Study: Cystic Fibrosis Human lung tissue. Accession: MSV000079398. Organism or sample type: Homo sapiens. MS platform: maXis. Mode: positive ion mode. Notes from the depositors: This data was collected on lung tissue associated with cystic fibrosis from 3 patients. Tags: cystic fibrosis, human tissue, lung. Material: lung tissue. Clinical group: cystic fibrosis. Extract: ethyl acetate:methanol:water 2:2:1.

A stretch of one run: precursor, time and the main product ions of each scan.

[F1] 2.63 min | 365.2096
data <- data.frame(peak_mz = c(129.102, 130.084, 157.097, 185.165, 213.160, 259.134, 262.139, 300.194, 356.205, 365.209),
  intensity = c(371, 283, 578, 999, 750, 257, 261, 329, 682, 346))

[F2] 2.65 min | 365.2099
data <- data.frame(peak_mz = c(129.099, 141.099, 147.113, 157.097, 185.092, 185.165, 213.160, 262.139, 356.205, 365.210),
  intensity = c(209, 218, 225, 312, 233, 999, 731, 310, 318, 452))

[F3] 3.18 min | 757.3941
data <- data.frame(peak_mz = c(296.215, 296.715, 297.218, 297.718, 342.126, 434.308, 435.311, 755.408, 757.390),
  intensity = c(999, 354, 305, 44, 43, 63, 44, 43, 53))

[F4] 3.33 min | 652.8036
data <- data.frame(peak_mz = c(129.103, 213.090, 226.118, 244.125, 276.155, 318.116, 344.130, 415.158, 544.208, 652.803),
  intensity = c(413, 107, 176, 139, 73, 75, 121, 80, 69, 999))

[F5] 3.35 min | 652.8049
data <- data.frame(peak_mz = c(129.102, 201.087, 213.088, 226.117, 244.127, 258.143, 276.154, 516.217, 544.210, 652.805),
  intensity = c(353, 105, 66, 224, 143, 67, 68, 59, 82, 999))

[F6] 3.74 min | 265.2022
data <- data.frame(peak_mz = c(145.098, 198.152, 199.159, 206.175, 207.156, 215.179, 235.173, 244.179, 256.194, 265.201),
  intensity = c(105, 87, 115, 90, 108, 65, 188, 693, 93, 999))

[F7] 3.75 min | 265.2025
data <- data.frame(peak_mz = c(100.076, 198.155, 205.164, 207.163, 235.171, 244.180, 256.196, 265.202),
  intensity = c(46, 104, 83, 74, 104, 564, 81, 999))

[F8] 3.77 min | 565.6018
data <- data.frame(peak_mz = c(129.101, 130.084, 147.113, 213.085, 215.138, 226.118, 240.133, 262.139, 405.215, 565.602),
  intensity = c(297, 93, 62, 115, 73, 127, 142, 81, 57, 999))

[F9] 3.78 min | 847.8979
data <- data.frame(peak_mz = c(129.101, 130.104, 226.119, 227.122, 244.126, 262.135, 373.171, 537.303, 808.000, 847.899),
  intensity = c(324, 125, 234, 83, 138, 115, 120, 100, 139, 999))

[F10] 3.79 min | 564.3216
data <- data.frame(peak_mz = c(129.103, 147.113, 213.085, 226.115, 240.133, 244.126, 258.153, 262.138, 344.130, 409.201),
  intensity = c(999, 320, 612, 441, 401, 359, 283, 555, 287, 283))

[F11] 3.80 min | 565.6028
data <- data.frame(peak_mz = c(102.055, 129.102, 147.113, 213.086, 226.119, 240.132, 244.128, 262.138, 344.128, 565.602),
  intensity = c(96, 530, 85, 163, 80, 172, 89, 140, 81, 999))

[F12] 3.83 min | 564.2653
data <- data.frame(peak_mz = c(102.054, 129.101, 130.088, 147.112, 209.092, 214.087, 226.116, 240.132, 244.130, 344.123),
  intensity = c(408, 999, 229, 338, 323, 331, 327, 526, 401, 321))

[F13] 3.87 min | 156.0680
data <- data.frame(peak_mz = c(102.041, 114.041, 115.047, 116.053, 121.047, 122.051, 123.061, 130.066, 152.061, 156.069),
  intensity = c(74, 40, 65, 58, 73, 67, 40, 92, 53, 999))

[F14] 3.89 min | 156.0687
data <- data.frame(peak_mz = c(97.045, 102.039, 114.040, 115.048, 121.045, 122.053, 129.062, 156.068),
  intensity = c(37, 109, 75, 130, 45, 51, 35, 999))

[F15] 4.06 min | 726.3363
data <- data.frame(peak_mz = c(129.102, 226.117, 240.131, 244.128, 258.137, 294.175, 355.151, 405.210, 544.201, 726.336),
  intensity = c(343, 123, 86, 140, 66, 91, 95, 69, 77, 999))

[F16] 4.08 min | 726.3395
data <- data.frame(peak_mz = c(129.102, 130.104, 226.120, 240.134, 244.126, 294.181, 415.158, 544.208, 716.277, 726.339),
  intensity = c(332, 59, 146, 129, 78, 138, 116, 68, 66, 999))

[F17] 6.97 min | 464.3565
data <- data.frame(peak_mz = c(104.107, 124.995, 184.072, 262.918, 285.241, 330.911),
  intensity = c(165, 70, 999, 116, 88, 98))

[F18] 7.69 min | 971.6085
data <- data.frame(peak_mz = c(104.106, 313.276, 459.246, 460.246, 518.320, 519.324, 520.323, 971.596),
  intensity = c(252, 52, 451, 129, 999, 429, 140, 87))

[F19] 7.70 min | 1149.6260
data <- data.frame(peak_mz = c(104.106, 459.242, 518.320, 519.326, 1013.654, 1014.648, 1149.630),
  intensity = c(304, 294, 999, 475, 86, 49, 385))

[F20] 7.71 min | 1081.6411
data <- data.frame(peak_mz = c(104.105, 105.107, 459.247, 518.321, 519.325, 520.324, 1013.648, 1014.644, 1015.654, 1081.641),
  intensity = c(161, 63, 182, 999, 341, 123, 232, 189, 77, 298))

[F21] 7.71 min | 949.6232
data <- data.frame(peak_mz = c(104.107, 184.073, 185.075, 459.243, 478.322, 496.339, 497.342, 498.342, 518.316, 519.319),
  intensity = c(144, 344, 40, 60, 91, 999, 275, 58, 53, 65))

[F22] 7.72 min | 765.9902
data <- data.frame(peak_mz = c(104.107, 184.073, 459.247, 460.249, 461.250, 518.322, 519.325, 520.333, 627.528, 762.962),
  intensity = c(158, 73, 581, 189, 46, 999, 324, 68, 38, 49))

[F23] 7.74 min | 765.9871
data <- data.frame(peak_mz = c(104.107, 184.073, 459.248, 460.252, 518.321, 519.324, 520.323, 627.538),
  intensity = c(149, 95, 446, 103, 999, 342, 66, 55))

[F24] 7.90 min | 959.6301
data <- data.frame(peak_mz = c(104.107, 184.071, 480.305, 482.358, 483.368, 522.354, 523.360, 524.273, 524.357, 544.340),
  intensity = c(90, 94, 111, 197, 117, 999, 325, 68, 93, 165))

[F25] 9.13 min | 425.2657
data <- data.frame(peak_mz = c(288.924, 356.914, 369.303, 425.266),
  intensity = c(120, 72, 117, 999))

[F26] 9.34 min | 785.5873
data <- data.frame(peak_mz = c(184.073, 185.077, 242.936, 514.892, 729.476, 781.551, 782.547, 785.587),
  intensity = c(999, 71, 35, 41, 39, 57, 50, 183))

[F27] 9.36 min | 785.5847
data <- data.frame(peak_mz = c(124.999, 146.985, 174.949, 184.072, 185.073, 242.943, 577.516, 781.554, 782.526, 785.585),
  intensity = c(51, 125, 42, 999, 63, 57, 56, 78, 47, 292))

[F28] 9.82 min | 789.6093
data <- data.frame(peak_mz = c(146.982, 164.010, 184.073, 185.075, 186.077, 605.475, 785.588, 786.589, 787.601, 789.618),
  intensity = c(59, 61, 999, 87, 46, 51, 195, 142, 42, 124))

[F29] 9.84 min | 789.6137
data <- data.frame(peak_mz = c(125.000, 146.981, 184.073, 185.075, 186.079, 605.496, 785.588, 786.588, 787.593, 789.614),
  intensity = c(53, 105, 999, 149, 33, 29, 139, 112, 33, 126))

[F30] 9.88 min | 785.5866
data <- data.frame(peak_mz = c(125.000, 146.981, 184.074, 185.076, 781.551, 782.559, 785.587),
  intensity = c(40, 97, 999, 61, 41, 37, 192))

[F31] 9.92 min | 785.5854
data <- data.frame(peak_mz = c(124.999, 146.980, 184.073, 185.075, 781.556, 782.552, 785.586),
  intensity = c(28, 32, 999, 71, 56, 48, 164))

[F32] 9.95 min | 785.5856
data <- data.frame(peak_mz = c(125.001, 146.981, 184.074, 185.076, 781.550, 782.556, 785.587),
  intensity = c(43, 44, 999, 68, 33, 31, 125))

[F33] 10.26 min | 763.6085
data <- data.frame(peak_mz = c(124.998, 184.073, 185.076, 186.078, 200.946, 577.514, 759.564, 760.570, 761.576),
  intensity = c(77, 999, 119, 36, 37, 82, 286, 135, 52))

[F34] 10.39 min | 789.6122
data <- data.frame(peak_mz = c(124.998, 146.981, 184.073, 185.076, 186.073, 730.483, 785.581, 786.596, 787.594, 789.618),
  intensity = c(37, 54, 999, 151, 27, 24, 175, 102, 72, 74))

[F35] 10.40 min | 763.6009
data <- data.frame(peak_mz = c(124.999, 184.073, 185.077, 186.078, 759.571, 760.577, 761.588, 763.608),
  intensity = c(21, 999, 84, 23, 258, 136, 38, 26))

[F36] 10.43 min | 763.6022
data <- data.frame(peak_mz = c(125.000, 184.073, 185.077, 186.078, 578.530, 759.571, 760.574, 761.577, 763.595),
  intensity = c(43, 999, 172, 43, 35, 255, 130, 34, 31))

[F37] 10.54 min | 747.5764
data <- data.frame(peak_mz = c(125.000, 146.980, 184.073, 186.081, 389.306, 604.548, 743.539, 744.550, 745.522, 745.576),
  intensity = c(116, 87, 999, 63, 51, 43, 67, 87, 77, 51))

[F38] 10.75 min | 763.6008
data <- data.frame(peak_mz = c(124.997, 146.984, 184.073, 185.079, 186.078, 742.545, 759.570, 760.574, 761.589, 763.603),
  intensity = c(102, 105, 999, 67, 64, 39, 135, 95, 60, 45))

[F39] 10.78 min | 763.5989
data <- data.frame(peak_mz = c(146.983, 184.072, 185.076, 186.075, 759.571, 760.575, 761.591, 763.600),
  intensity = c(39, 999, 77, 55, 164, 130, 66, 32))

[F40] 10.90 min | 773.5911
data <- data.frame(peak_mz = c(104.107, 124.999, 184.074, 185.077, 186.077, 628.554, 742.550, 769.593, 770.595, 771.598),
  intensity = c(50, 61, 999, 249, 56, 40, 33, 377, 175, 100))

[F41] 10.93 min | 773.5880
data <- data.frame(peak_mz = c(124.999, 146.982, 184.072, 185.075, 186.077, 769.592, 770.590, 771.510, 771.582, 773.596),
  intensity = c(42, 38, 999, 132, 54, 262, 245, 35, 73, 41))

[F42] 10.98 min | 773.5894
data <- data.frame(peak_mz = c(124.997, 146.983, 184.073, 185.074, 186.081, 624.869, 769.593, 770.595, 771.594, 773.590),
  intensity = c(41, 39, 999, 185, 58, 45, 302, 152, 136, 50))

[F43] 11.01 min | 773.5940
data <- data.frame(peak_mz = c(146.981, 184.073, 185.076, 186.077, 572.852, 769.590, 770.527, 770.596, 771.601, 773.588),
  intensity = c(32, 999, 143, 37, 43, 178, 32, 113, 92, 33))

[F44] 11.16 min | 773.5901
data <- data.frame(peak_mz = c(125.000, 184.073, 185.075, 186.075, 586.489, 769.590, 770.590, 771.600, 773.587),
  intensity = c(32, 999, 173, 39, 34, 234, 181, 73, 98))

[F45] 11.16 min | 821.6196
data <- data.frame(peak_mz = c(146.983, 148.989, 184.073, 185.081, 633.512, 759.517, 817.594, 818.595, 819.600, 821.615),
  intensity = c(104, 76, 999, 97, 53, 55, 565, 237, 168, 150))

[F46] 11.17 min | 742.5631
data <- data.frame(peak_mz = c(125.000, 146.981, 184.073, 185.077, 186.079, 537.485, 603.536, 681.465, 740.553, 742.567),
  intensity = c(32, 160, 999, 44, 23, 45, 38, 21, 109, 335))

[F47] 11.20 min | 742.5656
data <- data.frame(peak_mz = c(125.003, 146.982, 184.073, 185.074, 559.463, 603.530, 681.487, 739.533, 740.550, 742.562),
  intensity = c(35, 92, 999, 52, 24, 44, 40, 28, 134, 369))

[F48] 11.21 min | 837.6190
data <- data.frame(peak_mz = c(124.998, 146.982, 184.074, 185.076, 652.598, 768.538, 833.588, 834.598, 835.603, 837.615),
  intensity = c(46, 42, 999, 72, 71, 38, 114, 286, 160, 161))

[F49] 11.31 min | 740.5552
data <- data.frame(peak_mz = c(124.998, 146.980, 184.072, 185.077, 200.952, 535.506, 557.481, 603.530, 681.478, 740.553),
  intensity = c(50, 218, 999, 97, 73, 51, 45, 98, 77, 299))

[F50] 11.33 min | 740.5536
data <- data.frame(peak_mz = c(109.100, 124.998, 146.982, 184.073, 185.076, 537.483, 603.532, 681.489, 738.545, 740.552),
  intensity = c(43, 38, 209, 999, 60, 71, 55, 46, 41, 320))

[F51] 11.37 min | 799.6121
data <- data.frame(peak_mz = c(125.000, 146.981, 184.073, 185.076, 186.077, 768.529, 794.614, 795.606, 796.611, 797.619),
  intensity = c(63, 86, 999, 257, 135, 44, 56, 251, 218, 61))

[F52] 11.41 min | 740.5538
data <- data.frame(peak_mz = c(125.001, 145.119, 146.981, 184.073, 200.950, 472.889, 559.469, 603.536, 681.479, 740.556),
  intensity = c(53, 57, 103, 999, 70, 63, 57, 75, 56, 316))

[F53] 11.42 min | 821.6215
data <- data.frame(peak_mz = c(146.981, 184.074, 185.073, 758.523, 817.589, 818.603, 819.634, 821.629),
  intensity = c(70, 999, 93, 44, 47, 56, 35, 150))

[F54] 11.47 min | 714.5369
data <- data.frame(peak_mz = c(146.978, 184.073, 514.886, 714.535),
  intensity = c(87, 999, 74, 138))

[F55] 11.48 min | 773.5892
data <- data.frame(peak_mz = c(146.982, 184.073, 185.075, 186.078, 226.954, 731.497, 769.598, 770.604, 771.609, 773.595),
  intensity = c(24, 999, 108, 26, 44, 37, 80, 159, 100, 102))

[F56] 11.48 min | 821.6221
data <- data.frame(peak_mz = c(125.001, 146.980, 184.073, 185.073, 806.557, 811.614, 817.593, 818.589, 819.586, 821.624),
  intensity = c(69, 112, 999, 76, 35, 35, 33, 92, 31, 195))

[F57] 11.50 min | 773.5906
data <- data.frame(peak_mz = c(120.967, 125.001, 184.074, 185.076, 186.077, 226.957, 769.592, 770.600, 771.609, 773.599),
  intensity = c(28, 31, 999, 84, 46, 36, 60, 180, 154, 59))

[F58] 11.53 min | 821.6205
data <- data.frame(peak_mz = c(124.999, 146.980, 184.073, 185.080, 637.515, 753.597, 810.590, 817.596, 818.586, 821.623),
  intensity = c(63, 143, 999, 102, 49, 48, 73, 56, 65, 249))

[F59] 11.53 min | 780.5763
data <- data.frame(peak_mz = c(125.000, 146.980, 184.073, 185.074, 575.492, 778.554, 780.566, 780.585),
  intensity = c(86, 99, 999, 116, 50, 60, 192, 165))

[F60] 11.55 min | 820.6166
data <- data.frame(peak_mz = c(146.980, 184.073, 185.076, 186.077, 757.504, 759.525, 810.611, 816.595, 817.585, 820.618),
  intensity = c(92, 999, 52, 32, 44, 35, 33, 92, 114, 170))

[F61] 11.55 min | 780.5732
data <- data.frame(peak_mz = c(125.002, 146.982, 184.073, 185.076, 573.481, 597.486, 756.560, 757.552, 778.542),
  intensity = c(54, 158, 999, 92, 49, 90, 44, 41, 56))

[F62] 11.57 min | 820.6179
data <- data.frame(peak_mz = c(124.999, 146.980, 184.074, 185.074, 756.550, 810.594, 816.585, 817.584, 818.589, 820.614),
  intensity = c(62, 152, 999, 52, 68, 53, 142, 149, 131, 401))

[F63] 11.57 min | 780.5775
data <- data.frame(peak_mz = c(124.998, 146.980, 184.073, 185.073, 723.541, 756.552, 777.525, 778.542, 780.580),
  intensity = c(68, 157, 999, 45, 61, 54, 52, 75, 160))

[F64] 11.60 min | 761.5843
data <- data.frame(peak_mz = c(125.000, 146.981, 184.074, 185.075, 757.554, 758.565, 759.567, 761.587),
  intensity = c(40, 59, 999, 69, 76, 77, 53, 195))

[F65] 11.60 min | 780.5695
data <- data.frame(peak_mz = c(124.998, 146.980, 184.073, 551.511, 599.496, 734.556, 756.556, 757.548, 778.540, 780.567),
  intensity = c(113, 250, 999, 49, 58, 81, 114, 61, 86, 165))

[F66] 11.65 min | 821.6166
data <- data.frame(peak_mz = c(124.997, 146.981, 184.072, 185.075, 551.501, 573.483, 810.588, 811.648, 818.602, 821.619),
  intensity = c(63, 81, 999, 79, 69, 88, 67, 81, 58, 181))

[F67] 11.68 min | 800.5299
data <- data.frame(peak_mz = c(125.000, 146.981, 184.074, 185.080, 782.581, 796.514, 796.604, 797.635, 798.567, 798.604),
  intensity = c(52, 107, 999, 78, 143, 75, 86, 85, 126, 120))

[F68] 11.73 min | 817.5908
data <- data.frame(peak_mz = c(146.982, 184.073, 185.077, 611.527, 760.576, 813.609, 813.682, 814.674, 815.689, 817.590),
  intensity = c(121, 999, 82, 70, 68, 138, 120, 151, 72, 117))

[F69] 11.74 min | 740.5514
data <- data.frame(peak_mz = c(146.985, 184.073, 185.074, 186.077, 603.543, 734.571, 736.573, 737.583, 738.580, 740.548),
  intensity = c(64, 999, 129, 107, 57, 46, 271, 142, 90, 51))

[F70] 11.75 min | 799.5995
data <- data.frame(peak_mz = c(146.981, 184.073, 185.074, 756.552, 760.578, 782.552, 795.610, 796.520, 796.607, 797.615),
  intensity = c(86, 999, 83, 94, 87, 177, 70, 70, 107, 118))

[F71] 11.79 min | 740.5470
data <- data.frame(peak_mz = c(125.002, 184.073, 185.078, 186.075, 603.536, 735.575, 736.568, 737.580, 738.586, 740.548),
  intensity = c(43, 999, 219, 112, 54, 35, 423, 87, 46, 41))

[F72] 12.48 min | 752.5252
data <- data.frame(peak_mz = c(125.000, 146.983, 184.073, 185.078, 551.500, 726.519, 727.504, 750.538),
  intensity = c(60, 127, 999, 57, 83, 69, 51, 61))

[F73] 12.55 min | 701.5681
data <- data.frame(peak_mz = c(184.073, 185.076, 264.266, 364.252, 682.557),
  intensity = c(999, 34, 76, 21, 37))

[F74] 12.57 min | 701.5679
data <- data.frame(peak_mz = c(124.999, 184.074, 185.078, 226.955, 252.258, 264.267, 265.283, 339.291, 364.260, 520.503),
  intensity = c(43, 999, 32, 31, 49, 80, 32, 28, 34, 36))

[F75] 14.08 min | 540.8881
data <- data.frame(peak_mz = c(200.953, 252.271, 264.268, 265.272, 282.278, 336.927, 502.498, 520.507, 521.510, 522.515),
  intensity = c(200, 61, 999, 192, 162, 147, 72, 456, 191, 88))

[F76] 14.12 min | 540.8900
data <- data.frame(peak_mz = c(200.950, 252.268, 253.269, 264.268, 265.272, 282.276, 336.924, 502.499, 520.507, 521.512),
  intensity = c(252, 166, 98, 999, 183, 253, 110, 107, 459, 256))

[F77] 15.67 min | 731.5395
data <- data.frame(peak_mz = c(124.999, 184.073, 185.078, 731.540),
  intensity = c(48, 999, 47, 79))

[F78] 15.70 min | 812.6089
data <- data.frame(peak_mz = c(124.997, 146.981, 184.073, 185.076, 626.515, 750.510, 808.571, 809.583, 810.585, 812.614),
  intensity = c(42, 103, 999, 66, 52, 72, 243, 264, 111, 192))

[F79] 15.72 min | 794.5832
data <- data.frame(peak_mz = c(146.980, 167.974, 184.072, 185.075, 725.551, 726.565, 778.538, 791.564, 792.584, 794.572),
  intensity = c(141, 91, 999, 128, 140, 81, 121, 103, 114, 195))

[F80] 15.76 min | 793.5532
data <- data.frame(peak_mz = c(184.073, 185.074, 666.485, 667.486, 725.557, 726.557, 782.562, 790.574, 791.575, 793.553),
  intensity = c(999, 71, 67, 67, 113, 68, 74, 83, 69, 106))

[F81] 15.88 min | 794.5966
data <- data.frame(peak_mz = c(124.998, 146.980, 184.073, 185.076, 621.491, 622.479, 782.572, 783.565, 792.588, 794.596),
  intensity = c(78, 169, 999, 99, 69, 55, 212, 129, 120, 55))

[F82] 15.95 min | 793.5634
data <- data.frame(peak_mz = c(184.073, 185.074, 542.482, 621.483, 745.477, 746.460, 782.564, 783.561, 790.560, 791.573),
  intensity = c(999, 89, 40, 75, 50, 38, 220, 108, 84, 58))

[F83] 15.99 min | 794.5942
data <- data.frame(peak_mz = c(146.980, 184.073, 185.073, 621.477, 782.567, 783.577, 786.598, 791.576, 792.585, 794.595),
  intensity = c(101, 999, 74, 68, 182, 91, 64, 56, 136, 111))

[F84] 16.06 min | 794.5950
data <- data.frame(peak_mz = c(124.996, 146.981, 184.072, 185.077, 599.497, 621.488, 782.565, 783.568, 792.574, 794.594),
  intensity = c(48, 64, 999, 48, 38, 41, 150, 52, 51, 76))

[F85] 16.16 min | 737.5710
data <- data.frame(peak_mz = c(184.074, 185.075, 186.079, 728.517, 733.556, 734.567, 735.574, 737.576),
  intensity = c(999, 174, 40, 26, 165, 378, 226, 20))

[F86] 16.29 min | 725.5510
data <- data.frame(peak_mz = c(146.981, 184.073, 523.473, 542.488, 545.453, 585.530, 586.535, 669.430, 725.552),
  intensity = c(999, 655, 288, 218, 430, 301, 117, 146, 566))

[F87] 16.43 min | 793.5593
data <- data.frame(peak_mz = c(146.983, 184.073, 185.074, 549.490, 729.501, 732.553, 754.536, 780.565, 782.580, 790.593),
  intensity = c(78, 999, 101, 79, 79, 180, 85, 75, 116, 96))

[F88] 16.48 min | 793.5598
data <- data.frame(peak_mz = c(146.982, 184.072, 185.080, 621.482, 647.490, 728.512, 732.542, 754.537, 755.545, 791.563),
  intensity = c(134, 999, 86, 68, 64, 60, 98, 60, 58, 86))

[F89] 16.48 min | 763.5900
data <- data.frame(peak_mz = c(125.001, 184.073, 185.077, 186.076, 706.532, 728.525, 754.542, 759.569, 760.580, 761.587),
  intensity = c(30, 999, 100, 29, 40, 32, 29, 117, 419, 271))

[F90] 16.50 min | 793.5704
data <- data.frame(peak_mz = c(184.073, 185.077, 545.457, 606.551, 621.486, 669.433, 733.566, 780.552, 783.559, 789.603),
  intensity = c(999, 99, 70, 114, 69, 74, 69, 149, 89, 69))

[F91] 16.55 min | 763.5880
data <- data.frame(peak_mz = c(124.998, 146.982, 184.074, 185.078, 186.079, 754.537, 755.527, 759.572, 760.581, 761.582),
  intensity = c(32, 48, 999, 122, 33, 31, 31, 258, 358, 228))

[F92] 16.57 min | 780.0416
data <- data.frame(peak_mz = c(124.998, 146.981, 184.074, 185.075, 575.504, 597.488, 721.477, 733.551, 754.542, 755.531),
  intensity = c(46, 213, 999, 88, 50, 66, 31, 31, 37, 47))

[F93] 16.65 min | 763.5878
data <- data.frame(peak_mz = c(124.999, 146.984, 184.074, 185.077, 186.078, 754.529, 759.573, 760.580, 761.588),
  intensity = c(46, 33, 999, 119, 42, 36, 231, 227, 142))

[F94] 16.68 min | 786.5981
data <- data.frame(peak_mz = c(125.002, 146.981, 184.073, 185.075, 186.076, 780.537, 782.569, 783.568, 784.575, 786.596),
  intensity = c(24, 30, 999, 87, 29, 25, 71, 111, 61, 198))

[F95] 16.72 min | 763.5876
data <- data.frame(peak_mz = c(124.999, 184.073, 185.076, 186.076, 759.572, 760.577, 761.579),
  intensity = c(29, 999, 128, 41, 247, 229, 101))

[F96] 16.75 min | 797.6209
data <- data.frame(peak_mz = c(125.000, 146.982, 184.073, 185.075, 729.514, 794.584, 795.554, 795.593),
  intensity = c(77, 143, 999, 66, 86, 124, 46, 69))

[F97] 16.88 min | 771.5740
data <- data.frame(peak_mz = c(146.982, 184.073, 185.073, 186.077, 430.914, 754.534, 756.542, 758.566, 759.567, 768.580),
  intensity = c(266, 999, 156, 85, 102, 164, 98, 252, 171, 104))

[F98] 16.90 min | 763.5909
data <- data.frame(peak_mz = c(124.999, 146.980, 184.073, 185.075, 186.076, 754.534, 759.570, 760.581, 761.584),
  intensity = c(32, 21, 999, 149, 42, 26, 219, 110, 72))

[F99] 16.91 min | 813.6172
data <- data.frame(peak_mz = c(146.980, 184.074, 185.076, 207.999, 627.534, 758.561, 780.543, 781.560, 810.586, 813.620),
  intensity = c(82, 999, 200, 55, 118, 67, 92, 77, 129, 171))

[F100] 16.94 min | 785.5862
data <- data.frame(peak_mz = c(124.999, 146.982, 184.074, 185.076, 781.555, 782.565, 783.572, 785.588),
  intensity = c(30, 45, 999, 47, 27, 73, 29, 105))

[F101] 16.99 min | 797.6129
data <- data.frame(peak_mz = c(124.998, 146.981, 184.073, 185.075, 780.547, 782.549, 788.552, 794.580, 795.608, 797.615),
  intensity = c(110, 296, 999, 113, 297, 116, 112, 175, 108, 225))

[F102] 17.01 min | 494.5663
data <- data.frame(peak_mz = c(270.318, 494.566),
  intensity = c(50, 999))

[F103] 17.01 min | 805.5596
data <- data.frame(peak_mz = c(146.983, 184.074, 601.514, 623.500, 624.508, 625.515, 747.496, 748.514, 749.502, 780.555),
  intensity = c(316, 999, 105, 260, 184, 119, 254, 107, 130, 95))

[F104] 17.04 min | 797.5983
data <- data.frame(peak_mz = c(146.981, 184.074, 185.075, 576.506, 597.497, 747.487, 780.545, 781.553, 788.561, 794.573),
  intensity = c(343, 999, 234, 103, 111, 94, 365, 128, 137, 115))

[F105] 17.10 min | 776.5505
data <- data.frame(peak_mz = c(146.983, 158.963, 161.132, 184.072, 385.273, 575.501, 597.488, 754.541, 774.593, 776.560),
  intensity = c(999, 192, 235, 896, 246, 381, 396, 195, 400, 225))
